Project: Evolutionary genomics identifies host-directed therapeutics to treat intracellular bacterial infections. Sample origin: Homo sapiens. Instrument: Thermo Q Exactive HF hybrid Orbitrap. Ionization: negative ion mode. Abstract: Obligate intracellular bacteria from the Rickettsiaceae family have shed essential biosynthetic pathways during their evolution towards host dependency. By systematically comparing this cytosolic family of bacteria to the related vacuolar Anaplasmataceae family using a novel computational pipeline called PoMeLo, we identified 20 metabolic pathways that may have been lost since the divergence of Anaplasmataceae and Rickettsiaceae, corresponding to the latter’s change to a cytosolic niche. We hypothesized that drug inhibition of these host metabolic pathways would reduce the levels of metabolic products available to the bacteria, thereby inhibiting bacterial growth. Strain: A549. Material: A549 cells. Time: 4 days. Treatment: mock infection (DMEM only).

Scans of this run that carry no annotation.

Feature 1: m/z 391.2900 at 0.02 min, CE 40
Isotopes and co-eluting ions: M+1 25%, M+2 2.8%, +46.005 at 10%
> 59.0125	1000
> 163.2077	54
> 241.1686	59
> 301.7783	73

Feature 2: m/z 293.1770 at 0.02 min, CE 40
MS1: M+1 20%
> 96.9591	229
> 108.0273	144
> 125.0942	133
> 136.0885	336
> 146.9079	161
> 192.1151	339
> 193.1591	874
> 220.1469	561
> 221.1543	1000
> 236.1040	627
> 249.1848	211
> 266.9722	131
> 293.1765	803

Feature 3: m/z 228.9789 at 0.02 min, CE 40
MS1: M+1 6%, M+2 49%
> 83.0239	1000
> 130.9302	32
> 160.9771	139
> 228.9789	332

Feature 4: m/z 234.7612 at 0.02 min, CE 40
> 59.0125	322
> 72.0967	48
> 78.8886	47
> 132.8670	127
> 134.8643	1000
> 136.8618	420
> 234.7610	188

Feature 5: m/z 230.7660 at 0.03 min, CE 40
> 58.9211	37
> 59.0126	101
> 83.0238	1000
> 132.8667	826
> 132.9272	44
> 162.9752	132
> 186.0028	39
> 227.8057	42
> 230.7663	98

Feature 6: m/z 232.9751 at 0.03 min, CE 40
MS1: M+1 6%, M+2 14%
> 59.0125	1000
> 132.8667	209
> 132.9287	22
> 134.8641	274
> 188.9851	95
> 214.9145	29
> 232.9756	73

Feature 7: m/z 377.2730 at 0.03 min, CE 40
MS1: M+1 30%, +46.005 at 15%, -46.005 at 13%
> 96.1127	420
> 202.9880	476
> 241.2750	461
> 301.7867	1000
> 341.2668	470

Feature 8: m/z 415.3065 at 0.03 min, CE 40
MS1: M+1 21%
> 59.0126	1000
> 59.0806	175
> 85.0873	171
> 196.1053	202
> 265.7636	176
> 301.7816	310
> 407.7507	181

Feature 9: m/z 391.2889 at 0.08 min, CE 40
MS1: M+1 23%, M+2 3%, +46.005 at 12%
> 59.0125	1000
> 89.0808	58
> 301.7759	76
> 303.6902	52

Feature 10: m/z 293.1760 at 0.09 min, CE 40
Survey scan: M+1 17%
> 96.9592	371
> 136.0883	409
> 192.1157	319
> 193.1588	943
> 205.8290	150
> 220.1472	552
> 221.1542	1000
> 236.1044	640
> 249.1877	289
> 291.1530	131
> 293.1773	777

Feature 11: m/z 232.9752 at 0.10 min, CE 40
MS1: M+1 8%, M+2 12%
> 59.0125	1000
> 116.9200	27
> 134.8646	26
> 188.9848	111
> 232.9755	81

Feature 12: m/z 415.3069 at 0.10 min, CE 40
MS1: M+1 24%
> 59.0125	1000
> 90.9654	231
> 92.0985	205
> 188.2363	181
> 246.8322	197
> 301.8083	294

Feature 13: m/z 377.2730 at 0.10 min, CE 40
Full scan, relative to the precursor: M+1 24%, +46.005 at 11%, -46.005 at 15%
> 74.0127	579
> 151.1742	595
> 219.0244	586
> 301.7911	1000

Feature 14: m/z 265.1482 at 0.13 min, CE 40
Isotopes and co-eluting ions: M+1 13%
> 55.8912	75
> 60.2635	83
> 69.8533	65
> 84.3691	77
> 85.3083	72
> 85.7739	69
> 96.9589	1000
> 110.1976	74
> 131.4368	68
> 151.3486	75
> 210.4165	79
> 221.6935	67
> 232.4214	68
> 247.6819	88
> 265.1476	799

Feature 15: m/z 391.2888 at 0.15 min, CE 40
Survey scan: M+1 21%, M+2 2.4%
> 59.0125	1000
> 99.1249	53
> 132.0778	48
> 301.7887	64
> 309.9472	57
> 317.9504	57
> 371.3507	47

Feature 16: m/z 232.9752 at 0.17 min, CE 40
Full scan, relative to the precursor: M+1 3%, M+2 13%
> 59.0125	1000
> 82.0835	32
> 112.9310	32
> 188.9854	125
> 211.0922	31
> 214.9130	69
> 232.9743	90

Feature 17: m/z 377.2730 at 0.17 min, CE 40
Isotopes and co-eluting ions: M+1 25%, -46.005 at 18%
> 97.0316	574
> 105.9078	665
> 121.9409	688
> 301.7824	1000

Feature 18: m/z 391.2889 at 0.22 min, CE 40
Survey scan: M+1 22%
> 52.9406	38
> 59.0126	1000
> 301.7881	57
> 332.9418	45
> 368.9350	40

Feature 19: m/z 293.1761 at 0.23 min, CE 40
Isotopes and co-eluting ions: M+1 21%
> 86.0235	131
> 96.9589	316
> 136.0873	250
> 192.1154	283
> 193.1587	954
> 220.1471	704
> 221.1542	1000
> 236.1055	792
> 249.1862	426
> 262.3230	154
> 293.1761	686

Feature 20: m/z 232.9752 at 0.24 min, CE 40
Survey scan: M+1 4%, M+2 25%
> 59.0126	1000
> 188.9855	106
> 214.9138	130
> 232.9756	56

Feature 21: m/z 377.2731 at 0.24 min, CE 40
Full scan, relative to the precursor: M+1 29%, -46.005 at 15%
> 74.8830	524
> 115.0741	473
> 123.0092	530
> 234.1151	506
> 244.0349	479
> 301.8022	1000

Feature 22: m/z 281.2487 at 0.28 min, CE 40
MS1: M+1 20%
> 70.3107	11
> 281.2486	1000

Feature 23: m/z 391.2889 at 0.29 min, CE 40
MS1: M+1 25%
> 59.0125	1000
> 84.0243	49
> 257.9659	48
> 389.7740	51

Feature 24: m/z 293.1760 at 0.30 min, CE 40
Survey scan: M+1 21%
> 96.9592	316
> 136.0887	459
> 192.1156	373
> 193.1586	741
> 220.1464	400
> 221.1544	1000
> 236.1053	654
> 249.1868	356
> 281.3107	106
> 293.1768	728

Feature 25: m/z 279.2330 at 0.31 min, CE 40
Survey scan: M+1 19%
> 96.9589	66
> 181.0552	58
> 211.2083	66
> 217.7749	62
> 265.0997	63
> 279.2328	1000

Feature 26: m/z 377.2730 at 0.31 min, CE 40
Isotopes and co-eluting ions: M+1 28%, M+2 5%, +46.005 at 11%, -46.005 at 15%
> 208.8089	470
> 216.2558	526
> 286.7719	429
> 301.8010	1000

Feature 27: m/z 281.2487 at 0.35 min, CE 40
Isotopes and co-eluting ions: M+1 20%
> 136.9324	8
> 281.2486	1000

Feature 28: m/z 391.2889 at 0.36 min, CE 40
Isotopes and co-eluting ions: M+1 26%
> 59.0125	1000
> 241.8917	48
> 301.7973	91
> 319.3660	47
> 347.0914	50

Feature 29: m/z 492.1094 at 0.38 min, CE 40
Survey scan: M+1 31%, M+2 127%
> 184.8755	778
> 220.8533	1000
> 242.1854	451
> 275.9986	437
> 301.7793	462
> 456.1301	863
> 492.1072	517

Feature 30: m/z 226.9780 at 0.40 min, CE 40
> 57.0335	20
> 66.0088	35
> 68.9945	961
> 112.9844	1000
> 139.1117	400
> 160.8408	86
> 165.0917	26
> 180.8303	78
> 183.0047	31
> 183.1024	50
> 183.1385	52
> 209.0828	21

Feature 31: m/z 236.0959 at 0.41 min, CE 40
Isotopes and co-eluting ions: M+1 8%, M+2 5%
> 63.9611	548
> 79.9561	1000
> 116.0530	193
> 126.1277	91
> 172.1335	145
> 188.1109	106
> 236.0959	741

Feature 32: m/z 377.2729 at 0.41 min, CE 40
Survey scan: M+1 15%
> 147.1541	666
> 178.9644	724
> 301.7803	1000
> 301.8130	764
> 341.1084	797

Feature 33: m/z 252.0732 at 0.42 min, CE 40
> 79.9561	1000
> 98.9843	23
> 111.9485	24
> 112.9752	23
> 177.1137	28
> 188.1114	103
> 252.0733	461

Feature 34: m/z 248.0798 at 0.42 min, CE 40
> 79.9560	110
> 112.9844	47
> 176.9932	87
> 184.0010	832
> 191.0091	53
> 248.0799	1000

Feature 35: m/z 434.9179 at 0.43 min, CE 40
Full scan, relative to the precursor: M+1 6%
> 53.3762	109
> 64.3316	107
> 79.9561	182
> 99.3745	113
> 100.3245	117
> 104.6889	109
> 116.6967	122
> 124.2233	114
> 180.5435	118
> 231.7211	139
> 298.9426	1000
> 301.7912	238

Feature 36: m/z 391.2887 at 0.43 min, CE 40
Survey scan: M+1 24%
> 59.0125	1000
> 331.2675	23

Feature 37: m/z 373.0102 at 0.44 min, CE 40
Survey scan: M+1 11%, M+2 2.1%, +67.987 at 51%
> 59.0125	904
> 127.0001	1000
> 141.0158	715
> 209.0038	85
> 223.0201	28

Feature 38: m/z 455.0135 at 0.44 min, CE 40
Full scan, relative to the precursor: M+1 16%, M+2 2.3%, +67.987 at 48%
> 59.0125	1000
> 83.0421	24
> 127.0002	979
> 141.0159	894
> 209.0036	149
> 223.0200	104
> 267.7381	32
> 291.0073	92
> 301.7841	45

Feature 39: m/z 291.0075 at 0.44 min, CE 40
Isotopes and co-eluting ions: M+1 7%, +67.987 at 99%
> 59.0125	1000
> 127.0001	914
> 141.0159	434

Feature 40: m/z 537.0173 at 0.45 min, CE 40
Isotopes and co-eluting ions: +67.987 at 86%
> 59.0127	1000
> 75.0542	276
> 112.0382	339
> 127.0004	597
> 141.0161	946
> 147.9721	266
> 168.1684	290
> 216.1504	402
> 291.0083	507
> 301.7764	423
> 301.8075	432
> 371.9017	300

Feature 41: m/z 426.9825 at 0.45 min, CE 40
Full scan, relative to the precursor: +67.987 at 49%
> 59.0129	415
> 101.8536	159
> 108.0063	173
> 112.9843	872
> 124.1135	156
> 127.0001	1000
> 141.0162	352
> 276.9924	212
> 287.1837	169
> 301.7890	206

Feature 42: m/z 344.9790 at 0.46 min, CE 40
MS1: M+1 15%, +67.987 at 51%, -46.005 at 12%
> 59.0128	632
> 87.0078	187
> 93.0374	150
> 112.9843	1000
> 119.8628	138
> 127.0000	943
> 141.0160	161
> 301.7725	186
> 301.8060	197

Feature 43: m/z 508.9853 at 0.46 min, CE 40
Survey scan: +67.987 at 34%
> 59.0128	816
> 68.9945	235
> 112.9847	584
> 127.0002	1000
> 141.0157	365
> 169.2121	209
> 193.9235	243
> 502.8112	264

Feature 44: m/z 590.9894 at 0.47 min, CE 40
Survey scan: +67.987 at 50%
> 59.0126	563
> 101.0956	257
> 112.9844	495
> 117.9587	220
> 127.0005	1000
> 141.0154	479
> 422.0195	302

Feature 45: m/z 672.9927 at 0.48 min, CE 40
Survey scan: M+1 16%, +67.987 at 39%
> 59.0127	540
> 60.9558	243
> 92.8891	243
> 97.8795	254
> 126.9998	924
> 141.0161	431
> 250.8577	272
> 301.7834	1000

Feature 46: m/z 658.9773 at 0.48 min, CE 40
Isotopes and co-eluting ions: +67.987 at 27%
> 59.0127	524
> 112.9842	729
> 115.0743	441
> 127.0003	1000
> 301.7834	658
> 312.9012	517
> 421.3831	534
> 424.7763	445

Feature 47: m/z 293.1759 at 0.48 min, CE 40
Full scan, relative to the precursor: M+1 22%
> 59.0125	69
> 71.0129	62
> 78.0670	53
> 122.0356	60
> 136.0885	81
> 171.0733	59
> 192.1152	91
> 193.1600	112
> 205.1230	79
> 220.1463	562
> 221.1544	1000
> 236.1051	606
> 293.1768	227

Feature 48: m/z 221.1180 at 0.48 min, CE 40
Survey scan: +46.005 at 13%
> 59.0126	469
> 85.0031	58
> 149.0962	224
> 177.1280	121
> 221.1178	1000

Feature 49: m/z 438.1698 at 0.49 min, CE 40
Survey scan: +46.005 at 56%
> 189.0699	781
> 301.7853	924
> 388.7777	445
> 408.1601	1000

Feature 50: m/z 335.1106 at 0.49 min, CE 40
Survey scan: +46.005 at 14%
> 58.0286	1000
> 196.0429	760
> 199.9068	458
> 293.1013	624
> 301.7841	836
> 335.1085	755

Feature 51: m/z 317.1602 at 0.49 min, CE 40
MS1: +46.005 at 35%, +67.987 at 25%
> 53.0404	327
> 57.0334	466
> 59.0127	828
> 87.0076	656
> 98.1274	324
> 99.0440	1000
> 241.2374	426
> 301.7886	517
> 317.1607	506
